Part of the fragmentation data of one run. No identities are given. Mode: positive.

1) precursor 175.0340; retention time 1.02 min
# m/e | Height
55.9351 | 18
70.9583 | 6
88.9687 | 14
90.9481 | 10
92.9007 | 11
97.0079 | 25
106.9921 | 79
107.9506 | 18
109.8996 | 7
114.9717 | 9
125.0025 | 99
125.9609 | 12
126.9556 | 11
127.8764 | 8
128.9507 | 100
135.9451 | 45
146.9612 | 43
148.0184 | 8
151.9373 | 21
153.9559 | 13
157.9970 | 6
158.0025 | 41
158.9612 | 13
173.0182 | 6
175.0337 | 30

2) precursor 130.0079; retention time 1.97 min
# m/e | Height
57.0707 | 5
71.9299 | 20
72.9378 | 26
74.0243 | 13
74.0971 | 8
78.9976 | 23
83.0611 | 5
84.0449 | 92
84.0813 | 26
85.0653 | 8
86.0969 | 9
87.0046 | 15
88.0049 | 5
88.9531 | 24
88.9909 | 5
89.9403 | 22
90.9036 | 7
90.9482 | 12
97.0079 | 100
101.0257 | 7
102.0223 | 11
106.0046 | 5
107.0012 | 5
107.9507 | 32
113.9638 | 41
120.0236 | 33
120.0326 | 5
120.0807 | 4
125.9612 | 22
128.0795 | 4
130.0081 | 6

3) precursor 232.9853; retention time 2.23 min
# m/e | Height
54.0494 | 5
54.9710 | 4
61.0391 | 4
88.0218 | 6
96.9219 | 5
106.9389 | 5
125.9358 | 12
153.0285 | 100
154.0320 | 7
164.9202 | 14
227.0233 | 5
232.9852 | 96

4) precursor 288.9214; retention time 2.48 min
# m/e | Height
69.9212 | 5
76.8799 | 6
77.0169 | 6
82.8670 | 5
90.9770 | 100
164.9205 | 10
169.0856 | 6
192.1884 | 6
220.9343 | 25
249.9796 | 17
267.9893 | 8
286.0001 | 7

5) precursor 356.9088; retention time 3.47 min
# m/e | Height
51.9999 | 4
55.0712 | 5
80.9483 | 11
82.9454 | 12
90.9770 | 100
96.9222 | 8
104.9879 | 5
137.1820 | 5
158.9636 | 7
167.8351 | 6
182.2121 | 6
194.1340 | 6
220.9341 | 74
274.2440 | 6
288.9215 | 20
304.1475 | 6
320.9315 | 7

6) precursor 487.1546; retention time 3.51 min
# m/e | Height
80.9485 | 9
90.9771 | 6
104.9928 | 6
112.0957 | 2
116.9928 | 5
158.9641 | 3
167.9337 | 2
193.1807 | 2
203.7658 | 2
216.9230 | 5
221.0031 | 12
226.9514 | 4
272.7131 | 2
279.0861 | 2
306.2523 | 2
310.1572 | 2
311.1224 | 100
312.1260 | 15
346.1760 | 2
428.4866 | 2
449.9163 | 2
487.1562 | 3

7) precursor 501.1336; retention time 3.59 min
# m/e | Height
52.9692 | 2
62.9824 | 10
69.0340 | 3
85.9489 | 2
89.0599 | 4
90.9027 | 3
90.9771 | 6
95.0858 | 2
104.9926 | 29
116.9924 | 10
127.0851 | 3
133.0857 | 2
148.9820 | 7
159.0027 | 8
221.0027 | 12
302.1872 | 3
308.3336 | 3
325.1016 | 100
326.1051 | 15
395.8767 | 3
411.2889 | 8
412.2908 | 4
429.2987 | 4
430.3027 | 4
501.1335 | 11

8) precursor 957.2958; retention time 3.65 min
# m/e | Height
89.1012 | 4
104.9925 | 6
118.9715 | 21
178.9924 | 9
212.0468 | 3
213.0974 | 4
220.7643 | 3
221.0030 | 5
325.1018 | 100
326.1049 | 15
367.1111 | 9
383.8376 | 4
480.0179 | 4
501.1344 | 9
635.4883 | 5

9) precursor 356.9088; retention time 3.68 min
# m/e | Height
55.0224 | 5
80.9483 | 7
90.9770 | 100
96.9221 | 9
164.9202 | 6
220.9344 | 64
288.9213 | 22

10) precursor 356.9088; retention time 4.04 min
# m/e | Height
53.0430 | 3
80.9484 | 10
82.9454 | 7
90.9770 | 100
96.9220 | 6
183.1850 | 4
220.9342 | 54
231.0965 | 7
288.9213 | 28

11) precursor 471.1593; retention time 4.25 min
# m/e | Height
104.9925 | 5
116.9924 | 5
118.9716 | 11
167.0441 | 3
178.9923 | 4
221.0030 | 9
295.1276 | 100
296.1309 | 19

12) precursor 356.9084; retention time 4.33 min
# m/e | Height
58.0064 | 4
59.0424 | 4
80.0250 | 4
80.9484 | 10
82.9455 | 7
90.9770 | 100
96.9221 | 9
99.0807 | 4
115.0633 | 4
220.9345 | 58
220.9449 | 7
244.1751 | 5
283.3130 | 4
286.2506 | 4
288.9212 | 26
321.9315 | 5
350.0832 | 5

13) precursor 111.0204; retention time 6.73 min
# m/e | Height
59.0611 | 4
69.0453 | 8
70.0657 | 13
83.0609 | 8
87.0044 | 100
88.0046 | 66
89.0023 | 30
93.0450 | 6
96.0097 | 6
97.0098 | 65
98.0076 | 24
106.0150 | 5

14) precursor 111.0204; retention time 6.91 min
# m/e | Height
52.0190 | 3
58.0660 | 4
69.0454 | 12
70.0658 | 14
83.0608 | 8
85.0581 | 4
87.0044 | 76
88.0047 | 100
89.0023 | 34
89.0048 | 5
93.8578 | 4
96.0098 | 11
97.0098 | 55
98.0076 | 27

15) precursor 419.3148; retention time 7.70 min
# m/e | Height
57.0706 | 29
71.0861 | 61
72.0894 | 4
85.1016 | 38
86.1049 | 2
149.0231 | 100
150.0264 | 9
167.0337 | 2

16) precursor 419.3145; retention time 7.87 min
# m/e | Height
57.0706 | 30
71.0861 | 53
85.1016 | 29
86.1051 | 2
149.0232 | 100
150.0265 | 7
321.1611 | 2

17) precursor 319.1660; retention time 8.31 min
# m/e | Height
62.9473 | 1
64.9780 | 1
90.9770 | 14
106.9509 | 1
118.9011 | 1
182.8946 | 2
184.8887 | 47
198.8933 | 1
200.0799 | 1
213.1132 | 2
226.1627 | 1
238.1077 | 1
250.9148 | 2
252.8756 | 7
319.1660 | 100

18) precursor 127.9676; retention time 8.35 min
# m/e | Height
59.0611 | 3
59.9310 | 3
70.0657 | 4
77.0016 | 7
82.0656 | 5
84.0448 | 2
85.0072 | 4
85.0402 | 2
86.0068 | 100
86.0604 | 4
86.9415 | 8
87.0556 | 7
95.0120 | 15
98.0139 | 4
100.0762 | 2
104.9520 | 5
111.0918 | 3
111.9685 | 79
112.9669 | 8
118.9675 | 4

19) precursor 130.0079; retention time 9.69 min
# m/e | Height
56.9655 | 3
58.0368 | 3
58.0660 | 4
63.0786 | 3
66.0743 | 4
67.0549 | 4
70.0658 | 4
71.9299 | 32
72.0813 | 5
72.9377 | 48
74.0243 | 12
78.9976 | 23
84.0119 | 5
84.0449 | 39
84.0812 | 44
85.0654 | 14
86.0970 | 6
87.0045 | 19
88.0762 | 11
88.9530 | 24
88.9908 | 7
89.9402 | 27
90.9038 | 5
90.9480 | 24
97.0079 | 100
102.0222 | 8
107.0013 | 9
107.9506 | 66
111.9686 | 5
113.9638 | 59
120.0236 | 30
125.9610 | 38
130.0081 | 7

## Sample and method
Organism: Homo sapiens
Instrument: Q Exactive
Sample: material: blood plasma
Dataset: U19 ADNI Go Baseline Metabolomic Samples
